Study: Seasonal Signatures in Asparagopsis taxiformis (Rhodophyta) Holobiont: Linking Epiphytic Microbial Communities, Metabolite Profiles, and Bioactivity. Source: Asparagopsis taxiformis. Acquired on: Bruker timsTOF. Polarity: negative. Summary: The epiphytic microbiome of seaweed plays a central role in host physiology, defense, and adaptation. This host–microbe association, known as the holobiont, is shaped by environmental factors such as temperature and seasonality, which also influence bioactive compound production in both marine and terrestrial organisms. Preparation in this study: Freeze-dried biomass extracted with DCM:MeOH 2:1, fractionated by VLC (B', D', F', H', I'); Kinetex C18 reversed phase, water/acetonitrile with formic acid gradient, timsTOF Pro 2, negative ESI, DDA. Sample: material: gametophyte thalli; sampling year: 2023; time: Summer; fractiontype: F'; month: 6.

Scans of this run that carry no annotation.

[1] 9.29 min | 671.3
116.9[42%],282.3[40%],671.3[100%].

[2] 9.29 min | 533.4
124.4[5%],126.9[34%],312.3[6%],473.4[100%],474.4[37%],475.4[8%].

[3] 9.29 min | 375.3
281.2[100%],375.3[78%].

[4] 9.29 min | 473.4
219.1[22%],473.4[100%].

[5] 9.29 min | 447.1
447.1[100%].

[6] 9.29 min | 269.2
205.5[3%],269.2[100%].

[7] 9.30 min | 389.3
329.3[100%].

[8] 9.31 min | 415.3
255.2[100%].

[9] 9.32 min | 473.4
387.3[22%],473.4[100%].

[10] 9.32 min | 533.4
126.9[37%],473.4[100%],474.4[42%],475.4[12%],533.4[6%].

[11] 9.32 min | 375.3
281.2[100%].

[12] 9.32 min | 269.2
269.2[100%].

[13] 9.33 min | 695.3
126.9[5%],695.3[100%].

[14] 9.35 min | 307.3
307.3[100%].

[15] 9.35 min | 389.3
329.3[100%].

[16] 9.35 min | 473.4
473.4[100%].

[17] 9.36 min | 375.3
281.3[100%].

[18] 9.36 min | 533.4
126.9[18%],213.2[4%],473.4[100%],474.4[24%],475.4[7%],533.4[5%],533.4[5%].

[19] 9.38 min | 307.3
306.2[11%],307.3[100%].

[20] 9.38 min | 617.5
126.9[78%],363.2[76%],364.2[56%],531.4[84%],532.4[32%],533.4[26%],601.5[100%],602.5[46%],617.5[32%].

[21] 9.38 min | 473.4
219.1[19%],473.4[100%].

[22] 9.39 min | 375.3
299.0[100%].

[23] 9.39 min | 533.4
126.9[15%],213.2[5%],473.4[100%],474.4[28%],475.4[10%],533.4[8%].

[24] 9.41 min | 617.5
126.9[72%],363.2[73%],364.2[22%],365.2[24%],531.4[100%],532.4[36%],601.5[73%],602.5[82%],603.5[28%],617.5[44%].

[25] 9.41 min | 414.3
157.1[100%].

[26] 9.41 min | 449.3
363.2[100%],364.2[17%],405.3[16%],433.3[58%].

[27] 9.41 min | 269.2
251.2[2%],269.2[100%].

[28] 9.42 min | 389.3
329.3[100%].

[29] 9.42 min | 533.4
126.9[15%],473.4[100%],474.4[39%],475.4[7%],533.3[7%].

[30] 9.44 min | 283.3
282.3[100%],283.3[86%].

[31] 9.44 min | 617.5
126.9[100%],363.2[48%],531.4[74%],532.4[47%],601.4[89%],602.5[33%],617.5[27%].

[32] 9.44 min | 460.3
419.4[100%].

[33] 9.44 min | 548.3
116.9[59%],126.9[100%].

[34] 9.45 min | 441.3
135.0[45%],281.2[73%],360.0[49%],439.4[100%].

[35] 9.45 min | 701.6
126.9[15%],221.2[8%],312.3[83%],313.3[23%],496.3[11%],641.6[100%],642.6[56%],643.6[10%],643.6[23%],655.4[10%],699.4[8%].

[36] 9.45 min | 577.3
126.9[100%],249.1[12%],269.3[7%].

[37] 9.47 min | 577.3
126.9[100%],255.2[7%],269.2[8%].

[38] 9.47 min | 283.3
282.3[78%],283.3[100%].

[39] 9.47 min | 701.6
126.9[22%],285.0[12%],312.3[50%],313.3[21%],405.0[9%],456.3[10%],476.3[15%],477.3[21%],496.3[13%],516.3[11%],517.3[10%],641.6[100%],642.6[73%],643.6[21%],656.4[9%],701.5[9%].

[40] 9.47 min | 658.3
126.9[100%].

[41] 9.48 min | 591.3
126.9[100%],127.0[6%],257.2[9%],533.4[16%].

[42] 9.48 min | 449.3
126.9[12%],363.2[12%],363.2[54%],364.2[23%],403.1[10%],433.3[100%],434.3[30%].

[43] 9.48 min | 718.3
126.9[49%],312.3[100%].

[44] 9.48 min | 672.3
126.9[36%],282.3[24%],284.3[100%],285.3[36%],448.2[22%].

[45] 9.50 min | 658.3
126.9[100%],221.2[22%],312.3[25%],355.3[28%].

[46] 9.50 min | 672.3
126.9[19%],282.3[17%],282.3[24%],284.3[100%],285.3[16%].

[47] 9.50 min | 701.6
126.9[12%],253.2[6%],312.3[46%],313.3[7%],516.3[7%],641.6[100%],642.6[49%],643.6[15%].

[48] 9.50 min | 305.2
219.1[100%],289.2[35%],305.2[56%],305.2[79%].

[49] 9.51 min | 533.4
126.9[16%],473.4[100%],474.4[42%],475.4[6%],533.4[5%].

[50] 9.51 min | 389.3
329.3[100%].

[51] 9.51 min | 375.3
281.3[100%].

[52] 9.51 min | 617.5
126.9[69%],363.2[100%],364.2[26%],531.4[73%],532.4[18%],532.4[29%],601.5[83%],602.5[48%],617.5[58%].

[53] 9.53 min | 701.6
126.9[16%],227.2[7%],312.3[32%],313.3[10%],313.3[7%],325.0[9%],476.3[9%],496.3[13%],497.3[7%],516.3[10%],540.3[8%],641.6[100%],641.6[7%],642.6[60%],643.6[19%].

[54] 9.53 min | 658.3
126.9[100%],284.3[25%].

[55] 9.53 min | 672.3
126.9[56%],282.3[30%],284.3[100%],285.3[34%],448.2[35%],488.3[24%],611.3[26%],672.3[24%].

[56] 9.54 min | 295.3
295.3[100%].

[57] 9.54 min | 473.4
219.1[24%],473.3[43%],473.4[100%].

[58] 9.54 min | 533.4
126.9[10%],473.4[100%],474.4[37%],475.4[10%].

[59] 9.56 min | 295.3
180.7[3%],295.3[100%].

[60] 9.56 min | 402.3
307.3[100%].

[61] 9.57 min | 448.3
363.2[100%],364.2[20%],376.4[20%],433.3[79%],434.3[37%].

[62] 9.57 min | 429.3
126.9[51%],365.2[100%].

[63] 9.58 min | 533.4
126.9[14%],473.4[100%],474.4[39%],475.4[11%],533.4[6%].

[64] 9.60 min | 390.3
247.2[43%],295.3[96%],329.3[73%],330.3[100%],331.3[42%].

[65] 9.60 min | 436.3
401.3[100%].

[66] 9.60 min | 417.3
363.3[100%].

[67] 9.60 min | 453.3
126.9[17%],142.1[12%],199.6[14%],389.3[21%],390.3[18%],407.3[100%],435.3[16%].

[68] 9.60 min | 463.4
405.3[100%].

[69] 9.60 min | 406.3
389.3[100%],390.3[33%].

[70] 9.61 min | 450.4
228.2[15%],363.2[100%],364.2[32%],366.2[16%],433.3[77%],434.3[31%],435.3[26%].

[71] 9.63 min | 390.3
295.3[88%],329.3[100%].

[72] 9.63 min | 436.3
339.3[100%].

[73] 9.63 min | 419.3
226.9[75%],366.2[100%].

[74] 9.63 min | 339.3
295.3[3%],339.3[100%],339.3[4%].
